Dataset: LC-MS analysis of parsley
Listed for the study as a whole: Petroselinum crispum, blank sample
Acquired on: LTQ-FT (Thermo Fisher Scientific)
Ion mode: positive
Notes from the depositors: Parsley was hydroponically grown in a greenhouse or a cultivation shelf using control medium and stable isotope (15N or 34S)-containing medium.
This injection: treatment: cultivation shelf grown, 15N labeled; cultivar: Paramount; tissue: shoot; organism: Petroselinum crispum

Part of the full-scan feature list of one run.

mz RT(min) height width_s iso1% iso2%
573.3258 53.40 7.6e4 19 - -
721.2330 53.49 5.5e4 20 - -
993.3598 53.49 4.4e4 58 - -
411.0921 53.56 1.1e5 29 19 -
592.1660 53.56 4.2e4 24 - -
429.1031 53.56 3.5e4 24 - -
771.2112 53.56 3.5e4 49 - -
879.2905 53.74 2.0e5 20 47 -
797.1910 53.74 1.7e5 20 - -
623.2652 53.74 9.9e4 25 42 -
815.2337 53.74 3.9e4 19 - -
331.1210 53.80 4.1e4 19 - -
665.2762 53.88 1.5e5 24 - -
861.1531 53.88 1.1e5 19 40 -
735.2489 53.88 9.3e4 19 - -
675.7492 53.88 2.6e4 86 - -
937.3792 53.88 2.4e4 43 - -
847.0664 53.88 2.0e4 72 - -
763.2086 53.97 6.3e4 19 - -
962.2420 53.97 3.9e4 33 - -
875.2624 53.97 3.7e4 29 - -
196.0166 53.97 2.3e4 205 - -
595.1391 53.97 2.3e4 20 - -
995.3753 54.05 1.6e5 19 55 -
801.2204 54.05 9.8e4 38 44 -
514.2856 54.05 4.8e4 19 - -
633.2491 54.05 4.3e4 24 - -
697.2638 54.05 3.7e4 52 - -
853.2676 54.05 2.7e4 43 - -
699.2814 54.14 2.8e4 24 - -
649.2425 54.14 2.6e4 33 - -
843.0940 54.21 3.3e4 29 - -
665.1709 54.21 2.3e4 19 - -
526.2282 54.28 9.0e4 19 - -
507.3527 54.28 5.3e4 39 34 -
683.2878 54.28 5.1e4 24 - -
309.1325 54.28 4.1e4 19 - -
604.1499 54.28 3.5e4 19 - -
750.2058 54.28 3.0e4 96 - -
489.3410 54.28 3.0e4 14 - -
